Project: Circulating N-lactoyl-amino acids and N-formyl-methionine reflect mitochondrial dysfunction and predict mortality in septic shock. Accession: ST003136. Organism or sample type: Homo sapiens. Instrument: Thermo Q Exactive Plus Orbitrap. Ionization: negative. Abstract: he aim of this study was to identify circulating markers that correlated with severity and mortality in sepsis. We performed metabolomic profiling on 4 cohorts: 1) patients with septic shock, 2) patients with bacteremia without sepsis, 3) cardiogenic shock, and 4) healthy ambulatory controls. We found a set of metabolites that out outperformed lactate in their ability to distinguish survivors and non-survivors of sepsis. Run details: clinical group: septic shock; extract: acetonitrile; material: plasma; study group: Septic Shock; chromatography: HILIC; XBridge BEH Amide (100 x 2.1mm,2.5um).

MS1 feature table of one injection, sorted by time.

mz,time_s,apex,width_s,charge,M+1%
252.070,117,2.2e5,26,-,-
394.098,117,1.3e5,15,-,-
121.259,117,4.7e4,13,-,-
123.027,117,4.1e4,13,-,-
87.009,118,7.0e5,12,-,-
352.947,118,3.3e5,9,-,-
453.087,118,2.2e5,22,-,-
71.014,118,1.8e5,13,-,-
250.109,118,5.6e4,12,-,-
187.007,118,4.5e4,9,-,-
117.056,118,4.1e4,5,-,-
730.314,119,1.6e5,30,-,-
103.004,119,1.5e5,15,-,-
177.122,119,1.4e5,14,-,-
223.055,119,1.2e5,14,-,-
353.093,119,1.1e5,9,-,-
221.039,119,9.1e4,16,-,-
221.067,119,7.3e4,19,-,-
160.040,119,4.7e4,14,-,-
116.035,119,4.6e4,29,-,-
352.938,120,6.8e5,19,1,19
707.355,120,6.7e5,9,-,-
429.235,120,3.6e5,16,1,20
78.594,120,3.3e5,22,-,-
707.380,120,3.3e5,11,-,-
147.045,120,2.1e5,17,-,-
353.210,120,1.9e5,7,-,-
390.142,120,1.5e5,15,-,-
447.206,120,1.4e5,26,-,-
474.264,120,1.2e5,16,-,-
353.240,120,1.0e5,13,-,-
114.999,120,6.5e4,12,-,-
673.991,120,6.2e4,5,-,-
180.038,120,5.2e4,19,-,-
122.033,121,3.5e5,3,-,-
78.919,121,3.4e5,3,-,-
354.183,121,2.9e5,34,-,-
353.119,121,2.0e5,30,-,-
357.173,121,9.5e4,31,-,-
119.050,121,9.4e4,15,-,-
234.044,121,9.1e4,20,-,-
454.088,121,7.5e4,14,-,-
243.180,121,5.7e4,14,-,-
112.015,122,8.3e5,5,-,-
73.030,122,5.9e5,10,-,-
72.993,122,5.7e5,3,-,-
83.025,122,3.9e5,9,-,-
561.313,122,1.5e5,19,1,38
385.207,122,9.7e4,13,-,-
295.808,122,9.1e4,54,-,-
125.036,122,8.5e4,17,-,-
745.285,122,8.4e4,14,-,-
707.248,122,7.9e4,15,-,-
375.144,122,7.5e4,16,-,-
223.061,122,7.1e4,10,-,-
439.063,122,7.0e4,14,-,-
95.014,122,6.7e4,26,-,-
355.142,122,4.3e4,10,-,-
115.003,124,4.3e5,6,-,-
473.261,124,4.1e5,17,-,-
179.035,124,3.8e5,17,-,-
391.286,124,3.2e5,24,-,-
354.146,124,1.8e5,12,-,-
885.550,124,9.3e4,6,-,-
136.991,124,7.3e4,15,-,-
102.020,124,5.4e4,26,-,-
255.161,124,4.0e4,8,-,-
438.177,125,3.7e5,36,1,24
242.177,125,3.5e5,22,-,-
517.286,125,2.9e5,17,1,38
93.035,125,2.9e5,21,-,-
207.066,125,2.5e5,23,-,-
75.009,125,2.3e5,15,-,-
716.318,125,2.2e5,28,-,-
519.224,125,1.5e5,17,-,-
135.971,125,6.2e4,35,-,-
127.001,125,4.9e4,25,-,-
353.381,126,7.0e5,29,1,19
433.118,126,4.2e5,13,-,-
71.014,126,3.2e5,14,-,-
353.197,126,3.0e5,33,-,-
156.042,126,1.9e5,21,-,-
714.319,126,1.5e5,13,-,-
222.765,126,1.2e5,16,-,-
179.844,126,1.1e5,9,-,-
462.158,126,1.1e5,7,-,-
311.223,126,1.1e5,24,-,-
123.012,126,8.2e4,15,-,-
150.023,126,7.7e4,10,-,-
88.417,126,7.3e4,30,-,-
113.019,126,6.1e4,21,-,-
97.733,126,5.8e4,9,-,-
144.045,126,5.8e4,34,-,-
110.036,126,4.1e4,18,-,-
178.844,127,8.2e5,12,-,-
151.040,127,5.8e5,21,-,-
435.054,127,2.8e5,13,-,-
183.103,127,2.6e5,34,-,-
177.122,127,2.1e5,17,-,-
455.070,127,2.0e5,10,-,-
